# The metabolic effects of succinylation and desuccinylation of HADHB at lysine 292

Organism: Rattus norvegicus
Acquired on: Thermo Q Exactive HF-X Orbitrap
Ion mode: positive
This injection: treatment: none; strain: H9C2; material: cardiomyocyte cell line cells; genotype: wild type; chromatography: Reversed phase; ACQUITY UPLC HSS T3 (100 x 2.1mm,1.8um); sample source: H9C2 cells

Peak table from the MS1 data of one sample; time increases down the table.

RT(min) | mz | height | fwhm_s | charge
0.04 | 101.0715 | 3.2e6 | 3 | -
0.22 | 80.0500 | 9.1e6 | 14 | -
0.26 | 122.5472 | 8.0e5 | 22 | -
0.36 | 85.0765 | 4.6e6 | 3 | -
0.38 | 80.0500 | 9.1e6 | 3 | -
0.44 | 75.0640 | 7.2e6 | 12 | -
0.49 | 80.0500 | 9.9e6 | 13 | -
0.55 | 85.0765 | 4.8e6 | 3 | -
0.55 | 101.0715 | 2.8e6 | 3 | -
0.55 | 75.0568 | 8.3e5 | 20 | -
0.55 | 75.0578 | 8.0e5 | 11 | -
0.58 | 94.0457 | 8.8e6 | 5 | -
0.58 | 165.0513 | 6.7e6 | 5 | 1
0.58 | 251.1604 | 6.1e6 | 4 | 1
0.58 | 117.0785 | 2.5e6 | 4 | -
0.58 | 123.0406 | 2.5e6 | 5 | -
0.58 | 111.9847 | 2.2e6 | 5 | -
0.58 | 142.0352 | 1.5e6 | 4 | -
0.58 | 320.2182 | 1.4e6 | 3 | -
0.58 | 310.6481 | 1.4e6 | 4 | -
0.58 | 98.0967 | 9.9e5 | 4 | -
0.60 | 306.1374 | 4.5e6 | 4 | -
0.60 | 82.5377 | 4.4e6 | 5 | -
0.60 | 377.6760 | 4.2e6 | 3 | -
0.60 | 109.0227 | 2.9e6 | 4 | -
0.60 | 138.1074 | 2.4e6 | 6 | -
0.60 | 391.6730 | 1.8e6 | 4 | 2
0.60 | 158.1654 | 1.7e6 | 4 | -
0.60 | 168.4445 | 1.6e6 | 3 | -
0.60 | 156.9780 | 1.6e6 | 4 | -
0.60 | 95.0444 | 1.6e6 | 4 | -
0.60 | 132.5789 | 1.3e6 | 4 | -
0.60 | 135.4338 | 1.3e6 | 4 | -
0.60 | 184.0455 | 1.3e6 | 4 | -
0.60 | 97.0290 | 1.2e6 | 5 | -
0.60 | 94.5463 | 1.1e6 | 4 | -
0.60 | 108.0738 | 1.1e6 | 4 | -
0.60 | 238.0275 | 1.1e6 | 3 | -
0.60 | 129.5944 | 1.0e6 | 4 | -
0.60 | 126.0333 | 9.2e5 | 9 | -
0.60 | 196.0173 | 8.1e5 | 5 | -
0.60 | 97.5147 | 7.6e5 | 9 | -
0.61 | 343.1443 | 6.9e6 | 5 | 2
0.61 | 145.6076 | 4.9e6 | 6 | -
0.61 | 458.7025 | 4.4e6 | 4 | 2
0.61 | 109.5971 | 2.5e6 | 4 | -
0.61 | 179.5908 | 2.4e6 | 4 | -
0.61 | 300.6462 | 2.4e6 | 5 | -
0.61 | 176.0917 | 1.3e6 | 3 | -
0.61 | 194.7625 | 9.2e5 | 3 | -
0.62 | 278.9538 | 6.9e6 | 3 | -
0.62 | 360.9570 | 6.3e6 | 3 | -
0.62 | 240.4485 | 6.0e6 | 4 | -
0.62 | 135.0027 | 4.3e6 | 5 | -
0.62 | 163.0840 | 3.2e6 | 4 | -
0.62 | 307.6530 | 2.2e6 | 6 | -
0.62 | 228.1290 | 1.9e6 | 6 | -
0.63 | 263.1467 | 4.5e6 | 7 | -
0.64 | 165.0138 | 3.9e6 | 4 | -
0.64 | 325.1613 | 3.7e6 | 6 | -
0.64 | 140.0680 | 3.4e6 | 6 | -
0.64 | 181.0834 | 1.5e6 | 7 | -
0.64 | 106.0460 | 1.2e6 | 4 | -
0.66 | 679.5177 | 1.0e7 | 2 | -
0.66 | 437.0843 | 8.6e6 | 4 | -
0.66 | 638.5146 | 8.3e6 | 2 | -
0.66 | 587.0775 | 7.0e6 | 4 | -
0.66 | 341.0661 | 6.1e6 | 4 | -
0.66 | 728.0012 | 5.7e6 | 2 | -
0.66 | 259.0635 | 4.3e6 | 4 | -
0.66 | 299.0092 | 3.5e6 | 4 | -
0.66 | 423.0698 | 3.4e6 | 2 | -
0.66 | 108.2485 | 3.3e6 | 3 | -
0.66 | 357.2607 | 2.8e6 | 6 | -
0.66 | 111.0533 | 2.4e6 | 24 | -
0.66 | 450.9788 | 2.4e6 | 3 | -
0.66 | 336.9855 | 2.4e6 | 4 | -
0.66 | 197.0782 | 2.1e6 | 7 | -
0.66 | 87.7515 | 2.1e6 | 4 | -
0.66 | 108.2526 | 2.0e6 | 4 | -
0.66 | 347.1434 | 1.9e6 | 4 | -
0.66 | 309.2037 | 1.7e6 | 6 | -
0.66 | 364.0473 | 1.7e6 | 3 | -
0.66 | 109.5790 | 1.6e6 | 4 | -
0.66 | 185.0423 | 1.4e6 | 7 | -
0.67 | 254.9827 | 9.2e6 | 4 | -
0.67 | 155.0789 | 8.4e6 | 5 | -
0.67 | 273.0793 | 8.3e6 | 4 | -
0.67 | 200.0407 | 4.4e6 | 4 | -
0.67 | 308.2179 | 4.1e6 | 7 | -
0.67 | 204.9683 | 3.9e6 | 3 | -
0.67 | 87.7485 | 3.4e6 | 4 | -
0.67 | 313.2355 | 2.9e6 | 26 | -
0.67 | 115.0868 | 2.7e6 | 6 | -
0.67 | 541.1235 | 2.6e6 | 7 | -
0.67 | 368.9739 | 2.6e6 | 3 | -
0.67 | 237.1460 | 1.8e6 | 10 | -
0.67 | 111.0055 | 1.8e6 | 4 | -
0.67 | 352.9849 | 1.7e6 | 6 | -
0.67 | 269.9881 | 1.4e6 | 3 | -
0.67 | 273.1420 | 1.4e6 | 4 | -
0.67 | 441.2989 | 1.4e6 | 5 | -
0.68 | 239.1613 | 8.3e6 | 8 | 1
0.68 | 125.0210 | 7.8e6 | 11 | -
0.68 | 348.9905 | 4.9e6 | 7 | -
0.68 | 467.1035 | 4.7e6 | 21 | 1
0.68 | 239.0893 | 3.5e6 | 7 | -
0.68 | 110.0717 | 2.9e6 | 7 | -
0.68 | 183.0624 | 2.9e6 | 8 | -
0.68 | 209.1146 | 1.7e6 | 6 | -
0.68 | 166.0472 | 1.4e6 | 6 | -
0.69 | 124.9376 | 6.0e6 | 2 | -
0.69 | 178.0587 | 4.5e6 | 6 | -
0.69 | 590.8373 | 4.4e6 | 5 | -
0.69 | 490.9622 | 3.0e6 | 6 | -
0.69 | 166.9347 | 2.4e6 | 3 | -
0.69 | 195.0997 | 2.3e6 | 24 | -
0.71 | 238.8638 | 7.0e6 | 4 | -
0.71 | 202.9035 | 6.7e6 | 3 | -
0.72 | 376.7781 | 1.0e7 | 4 | -
0.72 | 228.0365 | 9.9e6 | 6 | -
0.72 | 374.7791 | 6.6e6 | 4 | -
0.72 | 285.9963 | 6.3e6 | 7 | -
0.72 | 432.7423 | 6.0e6 | 4 | -
0.72 | 378.7771 | 5.2e6 | 4 | -
0.72 | 320.8189 | 4.6e6 | 4 | -
0.72 | 356.7742 | 4.6e6 | 5 | -
0.72 | 354.7786 | 4.3e6 | 5 | -
0.72 | 414.7353 | 3.6e6 | 4 | -
0.72 | 236.9040 | 2.8e6 | 9 | -
0.72 | 207.9725 | 2.2e6 | 16 | -
0.72 | 168.9642 | 1.9e6 | 15 | -
0.72 | 287.9930 | 1.8e6 | 4 | -
0.72 | 403.9093 | 1.6e6 | 5 | -
0.73 | 630.6035 | 9.4e6 | 4 | -
0.73 | 434.7403 | 8.9e6 | 4 | -
0.73 | 340.8229 | 8.9e6 | 15 | -
0.73 | 264.0147 | 6.0e6 | 5 | -
0.73 | 378.7299 | 4.9e6 | 4 | -
0.73 | 576.6311 | 4.6e6 | 5 | -
0.73 | 274.8387 | 4.6e6 | 5 | -
0.73 | 179.9334 | 4.3e6 | 13 | -
0.73 | 532.6501 | 4.2e6 | 5 | -
0.73 | 276.8362 | 3.6e6 | 4 | -
0.73 | 294.8628 | 2.8e6 | 4 | -
0.73 | 334.7942 | 2.6e6 | 3 | -
0.73 | 332.7972 | 2.3e6 | 4 | -
0.73 | 401.9142 | 2.2e6 | 6 | -
0.74 | 504.6289 | 1.1e7 | 4 | -
0.74 | 608.5644 | 1.1e7 | 3 | -
0.74 | 550.6086 | 1.0e7 | 4 | -
0.74 | 386.7145 | 9.2e6 | 4 | -
0.74 | 450.6658 | 8.9e6 | 4 | -
0.74 | 154.8804 | 8.9e6 | 5 | -
0.74 | 564.5829 | 8.6e6 | 4 | -
0.74 | 604.5701 | 8.6e6 | 3 | -
0.74 | 486.6561 | 8.6e6 | 3 | -
0.74 | 454.7397 | 8.4e6 | 7 | -
0.74 | 562.5858 | 7.5e6 | 3 | -
0.74 | 216.8337 | 7.3e6 | 4 | -
0.74 | 156.8772 | 7.3e6 | 4 | -
0.74 | 782.4413 | 7.3e6 | 3 | -
0.74 | 508.6248 | 7.3e6 | 3 | -
0.74 | 622.5386 | 7.1e6 | 3 | -
0.74 | 566.5827 | 7.1e6 | 4 | -
0.74 | 392.7065 | 6.7e6 | 4 | -
0.74 | 624.5364 | 6.4e6 | 3 | -
0.74 | 666.5266 | 6.4e6 | 3 | -
0.74 | 780.4476 | 6.4e6 | 3 | -
0.74 | 664.5268 | 6.2e6 | 3 | -
0.74 | 436.6879 | 6.0e6 | 3 | -
0.74 | 444.6720 | 6.0e6 | 4 | -
0.74 | 494.6483 | 5.6e6 | 3 | -
0.74 | 114.8935 | 5.6e6 | 4 | -
0.74 | 334.7482 | 5.5e6 | 3 | -
0.74 | 552.6066 | 5.4e6 | 3 | -
0.74 | 472.6966 | 5.3e6 | 5 | -
0.74 | 662.5325 | 4.3e6 | 3 | -
0.74 | 796.4189 | 4.2e6 | 3 | -
0.74 | 285.9032 | 3.9e6 | 6 | -
0.74 | 276.7885 | 3.9e6 | 4 | -
0.74 | 544.6189 | 3.7e6 | 3 | -
0.74 | 288.7684 | 3.6e6 | 4 | -
0.74 | 464.6422 | 3.5e6 | 3 | -
0.74 | 404.6863 | 3.4e6 | 3 | -
0.74 | 181.9299 | 3.3e6 | 7 | -
0.74 | 800.4108 | 3.2e6 | 3 | -
0.74 | 474.6926 | 3.2e6 | 4 | -
0.74 | 704.5349 | 2.9e6 | 3 | -
0.74 | 452.6620 | 2.6e6 | 3 | -
0.74 | 416.7321 | 2.4e6 | 3 | -
0.74 | 248.9994 | 2.1e6 | 14 | -
0.74 | 580.5596 | 2.0e6 | 3 | -
0.74 | 352.8223 | 1.8e6 | 3 | -
0.74 | 296.8584 | 1.6e6 | 7 | -
0.76 | 458.9439 | 1.0e7 | 5 | -
0.76 | 574.8593 | 8.3e6 | 4 | -
0.76 | 343.0260 | 7.9e6 | 4 | -
0.76 | 379.0028 | 6.8e6 | 4 | -
0.76 | 576.8549 | 5.9e6 | 4 | -
0.76 | 514.9015 | 5.5e6 | 4 | -
0.76 | 376.9283 | 4.8e6 | 4 | -
0.76 | 354.7994 | 4.7e6 | 13 | -
0.76 | 632.8200 | 4.6e6 | 4 | -
0.76 | 494.8433 | 4.4e6 | 4 | -
0.76 | 460.9390 | 4.0e6 | 4 | -
0.76 | 339.9023 | 3.9e6 | 4 | -
0.76 | 227.9442 | 3.8e6 | 14 | -
0.76 | 510.7009 | 3.7e6 | 4 | -
0.76 | 447.8389 | 3.7e6 | 5 | -
0.76 | 414.9623 | 3.7e6 | 4 | -
0.76 | 410.7560 | 3.5e6 | 4 | -
0.76 | 750.7344 | 3.5e6 | 4 | -
0.76 | 158.1655 | 3.5e6 | 4 | -
0.76 | 188.1760 | 3.2e6 | 3 | -
0.76 | 281.9436 | 3.0e6 | 13 | -
0.76 | 434.9639 | 2.9e6 | 3 | -
0.76 | 690.7773 | 2.8e6 | 7 | -
0.76 | 286.7718 | 2.8e6 | 3 | -
0.76 | 436.9618 | 2.8e6 | 3 | -
0.76 | 474.9164 | 2.8e6 | 6 | -
0.76 | 343.8618 | 2.7e6 | 3 | -
0.76 | 287.9001 | 2.7e6 | 13 | -
0.76 | 496.8405 | 2.6e6 | 3 | -
0.76 | 397.8607 | 2.6e6 | 10 | -
0.76 | 331.9204 | 2.6e6 | 13 | -
0.76 | 505.7991 | 2.5e6 | 4 | -
0.76 | 592.8317 | 2.5e6 | 3 | -
0.76 | 445.8418 | 2.4e6 | 4 | -
0.76 | 356.7970 | 2.3e6 | 13 | -
0.76 | 357.0032 | 2.3e6 | 3 | -
0.76 | 455.8191 | 2.3e6 | 3 | -
0.76 | 185.9603 | 2.2e6 | 13 | -
0.76 | 468.7170 | 2.1e6 | 12 | -
0.76 | 403.8178 | 2.1e6 | 3 | -
0.76 | 100.9174 | 2.1e6 | 12 | -
0.76 | 287.9382 | 2.0e6 | 10 | -
0.76 | 452.7081 | 1.8e6 | 3 | -
0.77 | 271.9653 | 1.1e7 | 14 | -
0.77 | 214.0060 | 1.1e7 | 13 | -
0.77 | 282.8632 | 9.7e6 | 15 | -
0.77 | 377.0063 | 8.8e6 | 4 | -
0.77 | 516.9026 | 8.2e6 | 5 | -
0.77 | 458.7124 | 7.1e6 | 3 | -
0.77 | 200.1759 | 6.9e6 | 3 | -
0.77 | 318.9704 | 6.3e6 | 4 | -
0.77 | 329.9242 | 5.3e6 | 6 | -
0.77 | 279.9467 | 5.1e6 | 4 | -
0.77 | 221.9879 | 5.1e6 | 6 | -
0.77 | 320.9670 | 5.1e6 | 5 | -
0.77 | 249.9831 | 4.9e6 | 5 | -
0.77 | 337.9056 | 4.7e6 | 4 | -
0.77 | 198.0855 | 4.6e6 | 4 | -
0.77 | 387.8823 | 4.6e6 | 6 | -
0.77 | 634.8158 | 4.6e6 | 4 | -
0.77 | 383.1150 | 4.4e6 | 4 | -
0.77 | 170.0422 | 4.2e6 | 3 | -
0.77 | 273.9626 | 4.0e6 | 7 | -
0.77 | 378.9255 | 3.7e6 | 4 | -
0.77 | 518.8945 | 3.3e6 | 4 | -
0.77 | 416.9573 | 3.0e6 | 5 | -
0.77 | 414.7561 | 3.0e6 | 4 | -
0.77 | 350.9865 | 2.9e6 | 4 | -
0.77 | 460.9868 | 2.9e6 | 12 | -
0.77 | 389.8809 | 2.5e6 | 5 | -
0.77 | 345.8590 | 2.5e6 | 14 | -
0.77 | 112.0374 | 2.3e6 | 11 | -
0.77 | 472.9173 | 2.3e6 | 3 | -
0.77 | 223.9851 | 2.2e6 | 7 | -
0.77 | 191.9775 | 2.2e6 | 13 | -
0.77 | 449.8350 | 1.8e6 | 4 | -
0.77 | 630.8245 | 1.6e6 | 9 | -
0.77 | 229.9411 | 1.6e6 | 8 | -
0.78 | 244.0797 | 7.7e6 | 6 | -
0.78 | 205.0684 | 4.6e6 | 5 | -
0.78 | 217.9932 | 3.6e6 | 4 | -
0.78 | 422.1048 | 3.4e6 | 4 | -
0.78 | 463.8096 | 1.8e6 | 5 | -
0.78 | 180.1473 | 1.5e6 | 4 | -
0.79 | 289.9304 | 1.0e7 | 3 | -
0.79 | 158.0440 | 9.4e6 | 3 | -
0.79 | 291.0710 | 9.0e6 | 3 | -
0.79 | 352.0554 | 8.0e6 | 3 | -
0.79 | 374.0382 | 7.6e6 | 4 | -
0.79 | 291.9284 | 7.2e6 | 3 | -
0.79 | 220.0096 | 5.8e6 | 4 | -
0.79 | 134.0812 | 5.0e6 | 4 | -
0.79 | 431.9946 | 4.5e6 | 3 | -
0.79 | 122.0715 | 4.3e6 | 3 | -
0.79 | 112.0509 | 3.9e6 | 2 | -
0.79 | 371.9351 | 3.8e6 | 3 | -
0.79 | 277.9674 | 3.4e6 | 4 | -
0.79 | 218.1385 | 3.2e6 | 4 | -
0.79 | 115.0371 | 3.1e6 | 7 | -
0.79 | 244.0930 | 2.7e6 | 4 | -
0.79 | 251.9807 | 2.3e6 | 5 | -
0.79 | 279.9644 | 2.3e6 | 4 | -
0.79 | 342.8196 | 2.1e6 | 13 | -
0.79 | 335.9256 | 1.8e6 | 7 | -
0.81 | 313.9753 | 9.6e6 | 3 | -
0.81 | 182.0813 | 8.0e6 | 4 | -
0.81 | 330.0733 | 7.6e6 | 4 | -
0.81 | 159.0275 | 6.6e6 | 3 | -
0.81 | 197.0408 | 5.8e6 | 4 | -
0.81 | 194.0219 | 5.7e6 | 4 | -
0.81 | 233.9701 | 5.7e6 | 3 | -
0.81 | 338.0199 | 4.8e6 | 3 | -
0.81 | 189.9880 | 4.6e6 | 3 | -
0.81 | 215.0399 | 4.4e6 | 3 | -
0.81 | 234.0241 | 4.3e6 | 4 | -
0.81 | 153.0772 | 4.3e6 | 7 | -
0.81 | 165.0138 | 3.2e6 | 4 | -
0.81 | 244.0530 | 3.2e6 | 4 | -
0.81 | 204.1235 | 2.7e6 | 3 | -
0.81 | 284.0049 | 2.4e6 | 3 | -
0.81 | 291.9831 | 2.2e6 | 4 | -
0.81 | 423.0324 | 1.6e6 | 4 | -
0.82 | 86.0969 | 1.0e7 | 5 | -
0.82 | 238.8812 | 9.6e6 | 13 | -
0.82 | 296.8387 | 7.3e6 | 15 | -
0.82 | 408.9590 | 6.3e6 | 4 | -
0.82 | 262.9244 | 5.9e6 | 5 | -
0.82 | 139.1462 | 5.7e6 | 5 | -
0.82 | 318.8875 | 5.1e6 | 10 | -
0.82 | 183.1099 | 5.0e6 | 4 | -
0.82 | 500.8355 | 4.5e6 | 9 | -
0.82 | 290.9379 | 3.1e6 | 4 | -
0.82 | 364.8662 | 3.1e6 | 10 | -
0.82 | 306.9074 | 2.9e6 | 6 | -
0.82 | 178.0238 | 2.6e6 | 4 | -
0.82 | 180.9222 | 2.6e6 | 10 | -
0.82 | 214.0247 | 2.3e6 | 4 | -
0.82 | 161.0189 | 2.2e6 | 3 | -
0.82 | 314.9829 | 2.0e6 | 3 | -
0.82 | 266.8944 | 1.9e6 | 4 | -
0.82 | 285.0540 | 1.6e6 | 4 | -
0.82 | 278.8864 | 1.3e6 | 7 | -
0.83 | 246.9330 | 8.8e6 | 8 | -
0.83 | 351.0031 | 8.6e6 | 4 | -
0.83 | 308.8780 | 8.6e6 | 6 | -
0.83 | 332.9242 | 8.4e6 | 5 | -
0.83 | 276.9611 | 7.8e6 | 4 | -
0.83 | 224.9029 | 7.4e6 | 15 | -
0.83 | 442.8757 | 7.2e6 | 10 | -
0.83 | 444.8765 | 6.8e6 | 7 | -
0.83 | 304.8904 | 6.3e6 | 10 | -
0.83 | 356.9669 | 6.1e6 | 4 | -
0.83 | 284.9720 | 5.2e6 | 4 | -
0.83 | 502.8302 | 5.1e6 | 10 | -
0.83 | 466.9194 | 5.1e6 | 4 | -
0.83 | 422.8259 | 4.7e6 | 10 | -
0.83 | 390.8828 | 4.5e6 | 5 | -
0.83 | 472.8849 | 4.5e6 | 3 | -
0.83 | 560.7875 | 4.4e6 | 8 | -
0.83 | 334.9218 | 4.4e6 | 5 | -
0.83 | 414.9268 | 4.3e6 | 4 | -
0.83 | 328.9359 | 4.1e6 | 5 | -
0.83 | 173.0788 | 3.8e6 | 14 | -
0.83 | 79.9905 | 3.8e6 | 11 | -
0.83 | 320.8840 | 3.7e6 | 8 | -
0.83 | 376.8454 | 3.5e6 | 9 | -
0.83 | 474.8840 | 3.2e6 | 4 | -
0.83 | 326.8744 | 2.9e6 | 10 | -
0.83 | 468.9132 | 2.8e6 | 4 | -
0.83 | 526.8715 | 2.7e6 | 8 | -
0.83 | 334.9025 | 2.6e6 | 4 | -
0.83 | 378.8436 | 2.6e6 | 10 | -
0.83 | 416.9242 | 2.5e6 | 3 | -
0.83 | 524.8778 | 2.5e6 | 4 | -
0.83 | 326.8504 | 2.5e6 | 7 | -
0.83 | 496.9290 | 2.3e6 | 4 | -
0.83 | 240.8778 | 2.2e6 | 13 | -
0.83 | 246.8677 | 2.1e6 | 6 | -
0.83 | 306.8890 | 2.1e6 | 8 | -
0.83 | 496.7551 | 2.0e6 | 7 | -
0.83 | 616.7517 | 1.9e6 | 4 | -
0.83 | 284.9066 | 1.7e6 | 8 | -
0.83 | 400.8894 | 1.7e6 | 4 | -
0.83 | 362.8486 | 1.7e6 | 9 | -
0.84 | 310.8749 | 8.2e6 | 7 | -
0.84 | 250.9201 | 8.0e6 | 7 | -
0.84 | 252.9169 | 5.9e6 | 6 | -
0.84 | 194.9586 | 5.2e6 | 5 | -
0.84 | 476.7889 | 5.1e6 | 10 | -
0.84 | 450.8384 | 4.8e6 | 4 | -
0.84 | 302.8292 | 4.7e6 | 10 | -
0.84 | 176.0303 | 4.5e6 | 4 | -
0.84 | 480.7816 | 4.2e6 | 10 | -
0.84 | 448.8379 | 3.9e6 | 4 | -
0.84 | 392.8806 | 3.5e6 | 4 | -
0.84 | 436.8024 | 3.4e6 | 10 | -
0.84 | 508.7941 | 3.3e6 | 4 | -
0.84 | 618.7463 | 3.2e6 | 8 | -
0.84 | 434.8031 | 3.2e6 | 10 | -
0.84 | 366.8369 | 3.2e6 | 5 | -
0.84 | 312.8733 | 2.9e6 | 5 | -
0.84 | 438.9696 | 2.9e6 | 3 | -
0.84 | 208.9359 | 2.7e6 | 4 | -
0.84 | 312.9209 | 2.7e6 | 4 | -
0.84 | 324.8536 | 2.6e6 | 5 | -
